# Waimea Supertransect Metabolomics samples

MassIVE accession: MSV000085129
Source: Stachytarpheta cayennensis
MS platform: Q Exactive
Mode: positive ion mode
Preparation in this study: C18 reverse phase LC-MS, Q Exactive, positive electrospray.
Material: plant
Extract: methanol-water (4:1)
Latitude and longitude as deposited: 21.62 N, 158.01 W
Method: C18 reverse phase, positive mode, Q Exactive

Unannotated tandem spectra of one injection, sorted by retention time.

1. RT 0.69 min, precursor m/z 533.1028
158.997 (66), 170.997 (45), 172.976 (178), 190.986 (252), 208.997 (98), 214.986 (265), 232.997 (999), 251.007 (95), 263.007 (125), 293.018 (198), 335.030 (47), 353.039 (387)

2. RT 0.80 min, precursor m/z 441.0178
86.097 (59), 100.991 (147), 110.976 (46), 126.971 (77), 128.987 (84), 144.982 (72), 146.997 (75), 154.966 (78), 165.008 (42), 172.976 (411), 190.986 (923), 208.997 (512), 217.002 (50), 244.997 (127), 270.976 (188), 288.986 (880), 305.085 (56), 305.121 (50), 306.997 (999)

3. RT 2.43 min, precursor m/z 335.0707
90.977 (199), 195.039 (93), 199.037 (79), 203.068 (172), 213.050 (51), 217.047 (167), 221.018 (508), 221.078 (186), 225.050 (200), 231.063 (243), 239.029 (605), 249.073 (306), 253.045 (735), 267.084 (462), 271.055 (999), 276.087 (36), 289.119 (66)

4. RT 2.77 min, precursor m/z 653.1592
98.976 (181), 143.002 (104), 158.996 (325), 170.997 (98), 185.013 (170), 201.007 (229), 219.018 (553), 223.027 (103), 237.028 (159), 243.746 (73), 261.028 (999), 265.039 (161), 279.037 (460), 307.047 (90), 321.050 (469), 363.062 (117), 385.079 (99), 437.078 (102), 451.090 (156), 469.100 (217), 511.114 (129), 607.150 (225)

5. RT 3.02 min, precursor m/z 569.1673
140.068 (58), 240.111 (70), 248.056 (104), 251.023 (49), 251.105 (92), 253.120 (432), 269.116 (69), 270.122 (529), 271.130 (999), 281.033 (36), 292.080 (62), 327.120 (753), 341.136 (465), 357.130 (691), 358.141 (40), 369.133 (44), 415.173 (346), 431.168 (554), 433.182 (129), 481.149 (187), 523.184 (80), 569.166 (215)

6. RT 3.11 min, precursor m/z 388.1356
116.064 (47), 129.047 (51), 150.052 (423), 163.075 (216), 218.994 (59), 229.048 (84), 261.073 (999), 321.119 (53)

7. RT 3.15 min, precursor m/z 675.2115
122.041 (40), 229.122 (126), 265.110 (119), 297.100 (96), 327.160 (97), 387.181 (176), 433.185 (62), 450.136 (58), 451.144 (999), 465.926 (45), 625.173 (105), 675.212 (703)

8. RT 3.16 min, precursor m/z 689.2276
265.109 (102), 297.100 (79), 327.163 (63), 387.181 (134), 391.123 (87), 395.120 (46), 402.425 (42), 412.244 (51), 451.143 (999), 451.201 (78), 536.447 (52), 625.172 (403), 657.199 (175), 666.596 (57)

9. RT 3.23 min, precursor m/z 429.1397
91.055 (41), 119.086 (81), 135.080 (45), 163.075 (999), 411.126 (102), 429.137 (334)

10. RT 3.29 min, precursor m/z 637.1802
98.976 (30), 177.055 (70), 181.018 (33), 191.070 (80), 199.037 (223), 203.051 (63), 213.052 (34), 219.019 (60), 223.028 (104), 231.063 (710), 231.085 (50), 241.039 (126), 255.055 (77), 279.708 (32), 285.064 (46), 402.151 (35), 411.126 (96), 411.198 (67), 429.106 (999), 447.118 (45)

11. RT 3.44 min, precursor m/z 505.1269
93.070 (110), 104.993 (999), 116.993 (113), 117.070 (41), 119.008 (41), 135.003 (141), 147.003 (157), 165.013 (58), 177.013 (57), 191.071 (41), 195.065 (50), 195.102 (49), 207.024 (123), 217.084 (65), 231.063 (82), 247.058 (67), 267.046 (79), 299.087 (81), 379.136 (88), 419.129 (70), 437.214 (71), 505.128 (48)

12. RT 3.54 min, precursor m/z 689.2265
265.109 (78), 297.102 (36), 327.159 (74), 387.180 (169), 391.122 (59), 451.143 (999), 625.174 (501), 657.203 (180)

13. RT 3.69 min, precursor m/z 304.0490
81.070 (36), 177.022 (273), 187.006 (370), 195.033 (180), 199.037 (85), 205.017 (999), 219.032 (35), 223.028 (133), 228.033 (69), 231.063 (192), 235.028 (62), 237.043 (237), 239.024 (34), 249.006 (382), 253.037 (35), 255.054 (80), 263.021 (125), 263.049 (46), 263.087 (54), 267.017 (296), 272.023 (37), 281.034 (145)

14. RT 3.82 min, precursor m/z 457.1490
119.086 (42), 149.059 (57), 173.132 (102), 177.054 (119), 191.070 (65), 191.143 (57), 198.028 (42), 199.037 (441), 201.165 (34), 202.060 (48), 203.067 (85), 213.052 (87), 219.026 (60), 231.063 (999), 232.071 (34), 233.042 (44), 248.059 (75), 251.052 (75), 439.138 (33), 457.154 (211)

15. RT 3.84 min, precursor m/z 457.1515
149.060 (57), 177.055 (116), 191.071 (62), 199.036 (442), 203.068 (74), 213.052 (96), 219.027 (41), 231.063 (999), 233.043 (42), 248.054 (203), 251.052 (65), 292.081 (50), 393.131 (30), 439.229 (41), 457.157 (185)

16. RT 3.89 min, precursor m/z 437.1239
81.070 (32), 95.086 (34), 107.086 (38), 121.101 (30), 145.102 (57), 159.117 (46), 175.148 (36), 187.149 (46), 197.021 (336), 198.029 (94), 199.036 (48), 207.065 (37), 229.048 (117), 331.059 (120), 347.088 (130), 373.068 (999), 405.094 (863)

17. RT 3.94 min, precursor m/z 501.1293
175.073 (91), 203.067 (463), 214.023 (396), 215.144 (93), 217.048 (129), 217.084 (92), 229.047 (379), 231.063 (117), 233.153 (105), 246.050 (195), 261.073 (999), 263.053 (93), 263.089 (613), 289.068 (183), 407.111 (304), 419.072 (168), 433.087 (133), 451.100 (595), 455.131 (233), 465.117 (343), 483.129 (341), 501.137 (654)

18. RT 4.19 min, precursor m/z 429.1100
159.044 (560), 161.023 (133), 173.023 (202), 175.039 (304), 189.055 (300), 190.062 (337), 191.034 (397), 191.070 (999), 193.049 (350), 203.069 (123), 205.049 (805), 207.065 (350), 219.064 (284), 291.066 (211), 319.061 (235), 337.070 (133), 347.053 (163), 351.085 (270), 379.077 (206), 383.149 (176), 397.089 (215), 411.100 (249)

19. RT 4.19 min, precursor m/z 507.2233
75.045 (26), 82.985 (23), 97.904 (24), 111.889 (24), 167.031 (34), 237.040 (45), 238.044 (75), 250.200 (27), 259.169 (39), 289.053 (135), 404.676 (27), 421.220 (48), 445.216 (50), 463.231 (257), 489.211 (134), 507.220 (999)

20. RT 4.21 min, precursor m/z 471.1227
149.060 (41), 159.044 (47), 177.055 (129), 191.071 (115), 199.036 (529), 201.052 (36), 203.068 (92), 205.049 (39), 213.052 (70), 223.097 (124), 231.063 (852), 233.042 (193), 245.021 (74), 247.058 (36), 249.074 (78), 263.052 (999), 265.068 (153), 411.105 (69), 421.066 (62), 439.097 (105), 453.101 (97), 471.124 (999)

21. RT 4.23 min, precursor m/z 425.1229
90.977 (96), 177.057 (75), 187.037 (120), 191.070 (75), 199.037 (86), 205.049 (125), 209.081 (155), 210.084 (179), 216.077 (97), 217.048 (127), 219.063 (621), 220.935 (128), 231.062 (95), 277.086 (75), 288.922 (77), 301.049 (64), 305.081 (94), 333.072 (259), 365.102 (60), 381.129 (80), 393.101 (234), 425.121 (999)

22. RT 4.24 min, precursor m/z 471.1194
159.044 (40), 177.055 (79), 191.071 (85), 199.036 (220), 203.068 (50), 213.052 (31), 223.096 (54), 231.062 (404), 245.020 (63), 263.052 (999), 309.203 (52), 411.104 (104), 439.101 (133), 453.103 (55), 471.124 (739)

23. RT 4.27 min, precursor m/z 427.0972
133.028 (99), 147.044 (80), 161.023 (574), 165.055 (45), 175.039 (128), 189.018 (999), 193.049 (222), 203.068 (100), 205.049 (71), 207.029 (973), 207.064 (156), 221.044 (779), 263.070 (62), 289.050 (68), 291.065 (46), 317.044 (80), 323.091 (100), 335.055 (55), 345.040 (50), 351.086 (102), 367.079 (39), 377.063 (127)

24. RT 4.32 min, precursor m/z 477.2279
165.054 (115), 175.039 (94), 187.112 (80), 193.049 (147), 205.049 (79), 207.065 (249), 208.069 (128), 217.122 (799), 221.018 (284), 237.038 (377), 253.045 (778), 335.090 (97), 363.120 (177), 391.116 (125), 395.201 (94), 413.210 (169), 429.204 (158), 431.222 (193), 441.205 (178), 447.215 (185), 459.217 (999), 477.226 (133)

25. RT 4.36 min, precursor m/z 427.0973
133.028 (222), 147.044 (109), 161.023 (805), 161.059 (111), 165.055 (161), 175.039 (204), 179.034 (51), 189.018 (82), 189.054 (36), 193.049 (999), 205.049 (102), 207.065 (327), 221.044 (176), 221.079 (72), 223.060 (36), 261.055 (43), 289.049 (46), 317.044 (53), 349.070 (40), 367.080 (249), 377.064 (67), 395.074 (97)

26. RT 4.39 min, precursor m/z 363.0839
146.060 (32), 174.031 (44), 191.085 (48), 219.081 (39), 247.075 (119), 262.984 (84), 275.070 (304), 303.065 (999), 306.974 (110), 331.052 (142), 331.087 (105), 335.091 (30), 363.086 (552)

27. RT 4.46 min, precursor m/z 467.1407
85.029 (49), 127.039 (59), 145.101 (56), 197.021 (200), 199.036 (63), 201.164 (84), 203.068 (278), 229.047 (822), 229.069 (48), 231.026 (139), 231.062 (225), 245.079 (75), 259.058 (525), 260.066 (74), 261.073 (999), 263.089 (171), 391.115 (56), 403.078 (97), 405.131 (63), 407.114 (61), 423.143 (327), 435.108 (437)

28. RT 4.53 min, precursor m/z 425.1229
90.977 (112), 191.071 (26), 199.037 (106), 202.061 (31), 205.049 (28), 209.081 (49), 210.085 (56), 217.047 (240), 218.055 (69), 220.934 (94), 231.062 (106), 288.923 (30), 337.141 (57), 349.104 (54), 353.138 (29), 361.070 (29), 365.101 (50), 381.130 (176), 393.094 (81), 397.126 (49), 414.993 (24), 425.120 (999)

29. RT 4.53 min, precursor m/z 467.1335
197.021 (144), 198.029 (999), 201.052 (92), 202.060 (122), 229.047 (539), 230.055 (84), 231.063 (33), 259.057 (72), 260.066 (37), 261.073 (177), 359.088 (59), 391.115 (77), 403.077 (56), 407.111 (109), 435.105 (219), 439.137 (153), 467.136 (39)

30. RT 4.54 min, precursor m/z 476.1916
147.044 (85), 175.039 (270), 193.049 (276), 207.065 (999), 435.105 (35)

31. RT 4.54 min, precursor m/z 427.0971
133.028 (232), 147.044 (60), 161.023 (999), 165.055 (146), 175.039 (130), 179.034 (56), 189.018 (58), 189.054 (50), 193.049 (947), 207.030 (55), 207.065 (301), 221.044 (128), 263.070 (45), 289.049 (39), 291.065 (51), 317.044 (49), 319.060 (37), 351.085 (55), 367.081 (276), 369.096 (45), 377.064 (37), 395.074 (102)

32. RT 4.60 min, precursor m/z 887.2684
105.900 (44), 199.036 (355), 203.067 (107), 213.052 (59), 229.047 (74), 231.063 (999), 249.073 (506), 409.123 (88), 453.112 (86), 455.130 (41), 457.148 (198), 815.002 (46)

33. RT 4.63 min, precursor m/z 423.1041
217.047 (171), 231.026 (999), 240.233 (46), 391.078 (39), 395.110 (505), 423.104 (365)

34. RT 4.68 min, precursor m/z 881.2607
175.040 (30), 198.030 (48), 199.037 (37), 207.065 (156), 208.068 (42), 213.053 (47), 217.083 (39), 229.047 (999), 245.078 (148), 391.115 (246), 419.110 (83), 423.141 (65), 437.121 (114), 451.136 (271), 469.152 (255)

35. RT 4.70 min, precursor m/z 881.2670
175.039 (52), 177.055 (76), 193.050 (40), 207.065 (206), 208.069 (73), 217.084 (85), 229.047 (999), 230.051 (32), 245.078 (206), 391.114 (243), 419.110 (47), 423.142 (36), 437.122 (115), 451.136 (239), 469.153 (242)

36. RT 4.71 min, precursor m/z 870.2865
171.042 (44), 199.036 (331), 200.039 (116), 203.067 (109), 213.052 (47), 229.047 (791), 230.050 (259), 231.063 (760), 232.066 (274), 247.058 (77), 249.073 (999), 250.077 (335), 337.107 (76), 391.116 (110), 392.116 (93), 457.146 (225), 458.149 (248)

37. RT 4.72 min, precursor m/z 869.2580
171.041 (39), 199.036 (301), 203.068 (123), 213.052 (52), 229.047 (861), 231.063 (720), 247.057 (77), 249.073 (999), 391.115 (170), 457.147 (404)

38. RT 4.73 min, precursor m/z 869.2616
171.042 (35), 199.036 (281), 203.068 (126), 213.053 (31), 229.047 (851), 231.063 (800), 247.058 (76), 249.073 (999), 391.115 (162), 457.146 (363)

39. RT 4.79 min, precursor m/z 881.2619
197.021 (183), 198.029 (96), 199.037 (76), 229.047 (999), 231.063 (97), 373.067 (93), 377.099 (42), 391.115 (118), 405.094 (154), 419.108 (40), 435.105 (83), 437.120 (422), 451.136 (158), 469.150 (238)

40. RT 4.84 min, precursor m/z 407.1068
125.012 (50), 164.945 (85), 169.027 (83), 201.053 (70), 202.060 (108), 224.112 (65), 375.084 (224), 379.115 (739), 407.110 (999)

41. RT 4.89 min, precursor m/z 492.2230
149.060 (297), 159.044 (43), 161.060 (112), 177.055 (999), 191.035 (59), 191.070 (834), 203.034 (37), 209.048 (64), 209.081 (448), 249.089 (67), 277.086 (203), 291.102 (50), 305.080 (106), 309.111 (73), 315.065 (49), 319.097 (80), 333.074 (38), 337.107 (187), 347.091 (141), 365.101 (839), 379.119 (74), 397.128 (45)

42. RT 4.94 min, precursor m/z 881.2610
229.046 (46), 231.062 (85), 261.073 (137), 391.114 (72), 403.078 (30), 435.105 (999), 437.120 (39), 469.146 (238)

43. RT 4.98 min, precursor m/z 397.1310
131.049 (53), 147.044 (69), 159.044 (361), 173.023 (35), 175.039 (96), 189.055 (348), 190.062 (52), 191.035 (52), 191.070 (999), 193.049 (95), 207.065 (122), 249.091 (61), 277.085 (94), 287.070 (34), 305.081 (82), 319.095 (38), 333.075 (43), 337.106 (63), 347.091 (39), 365.101 (158), 379.313 (38), 397.126 (54)

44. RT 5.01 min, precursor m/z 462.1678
147.044 (102), 175.039 (276), 193.049 (242), 207.065 (999), 353.102 (43)

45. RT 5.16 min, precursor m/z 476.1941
147.044 (105), 165.055 (33), 175.039 (280), 193.049 (282), 207.065 (999), 335.257 (43), 363.086 (35)

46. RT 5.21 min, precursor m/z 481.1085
96.017 (56), 123.888 (47), 129.077 (54), 215.032 (142), 243.027 (133), 245.079 (99), 247.057 (436), 275.052 (293), 275.088 (164), 287.201 (68), 394.741 (51), 449.083 (77), 481.109 (999)

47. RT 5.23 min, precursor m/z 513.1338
77.082 (47), 218.144 (56), 406.151 (55), 425.161 (127), 437.120 (528), 449.083 (999), 457.149 (131), 469.147 (205), 481.109 (548), 511.043 (61), 513.136 (680)

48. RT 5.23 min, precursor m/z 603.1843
147.044 (178), 159.044 (273), 165.055 (99), 175.039 (444), 179.070 (505), 189.054 (100), 191.070 (999), 193.049 (429), 205.049 (87), 207.065 (755), 219.065 (181), 249.091 (135), 261.091 (132), 277.086 (343), 289.085 (672), 305.080 (366), 309.111 (111), 333.075 (275), 337.108 (392), 347.090 (274), 365.102 (962), 379.116 (97)

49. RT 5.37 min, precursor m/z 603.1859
119.086 (35), 131.049 (99), 159.044 (637), 175.039 (42), 189.055 (84), 191.070 (999), 259.075 (32), 603.186 (393)

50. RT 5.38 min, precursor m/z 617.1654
147.045 (39), 173.024 (90), 175.039 (81), 191.034 (153), 191.070 (42), 205.049 (999), 206.058 (111), 207.065 (368), 233.044 (55), 247.075 (61), 275.069 (77), 291.066 (69), 307.096 (63), 319.059 (111), 329.044 (42), 335.091 (582), 347.054 (77), 351.087 (48), 361.073 (54), 379.082 (126), 393.097 (40), 437.206 (46)

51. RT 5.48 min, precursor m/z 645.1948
174.065 (58), 189.189 (30), 199.037 (43), 201.052 (999), 202.061 (39), 203.069 (35), 215.069 (34), 229.047 (251), 230.055 (50), 231.027 (45), 231.063 (119), 232.068 (46), 245.042 (34), 260.065 (204), 319.094 (35), 351.120 (80), 378.107 (59), 379.116 (82), 407.111 (33), 410.133 (233), 617.199 (261), 645.189 (106)

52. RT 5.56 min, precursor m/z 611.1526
147.044 (84), 149.060 (49), 175.039 (225), 176.042 (94), 193.050 (181), 194.053 (96), 207.065 (999), 208.068 (510), 244.071 (83), 364.091 (59), 372.060 (84), 390.070 (121), 391.078 (36), 424.053 (42), 579.123 (63), 611.152 (368)

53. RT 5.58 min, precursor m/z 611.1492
147.044 (66), 149.060 (74), 175.039 (184), 176.043 (56), 193.050 (233), 194.052 (103), 206.793 (36), 207.065 (999), 208.068 (548), 244.070 (57), 364.089 (61), 380.450 (36), 390.070 (49), 611.148 (139)

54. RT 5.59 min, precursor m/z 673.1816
157.118 (64), 193.049 (65), 200.171 (63), 229.047 (999), 230.055 (386), 260.066 (100), 435.107 (171), 537.302 (239), 641.157 (95), 673.172 (552)

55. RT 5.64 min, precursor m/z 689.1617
246.028 (70), 276.039 (185), 315.902 (61), 405.939 (59), 451.077 (97), 452.087 (109), 657.138 (107), 689.161 (999)

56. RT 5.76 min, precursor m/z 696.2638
147.044 (67), 175.039 (252), 193.049 (223), 207.065 (999), 363.086 (59)

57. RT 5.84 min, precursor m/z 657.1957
88.124 (31), 115.125 (32), 191.071 (60), 213.751 (33), 223.097 (97), 229.047 (282), 245.078 (999), 245.103 (67), 273.963 (37), 419.110 (171), 424.937 (38), 451.136 (73), 597.371 (40), 646.172 (38)

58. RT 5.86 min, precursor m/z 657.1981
141.856 (52), 177.056 (49), 201.025 (52), 213.054 (70), 229.047 (260), 245.078 (999), 306.258 (58), 419.110 (191), 423.143 (72), 451.136 (77)

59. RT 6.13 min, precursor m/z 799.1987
227.032 (114), 228.038 (230), 229.047 (202), 310.217 (43), 339.335 (33), 369.786 (35), 389.099 (999)

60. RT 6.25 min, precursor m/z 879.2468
102.085 (46), 216.078 (59), 228.039 (60), 229.047 (999), 230.055 (304), 245.042 (77), 260.066 (540), 325.660 (59), 391.114 (54), 435.105 (147), 621.167 (52), 825.258 (62)
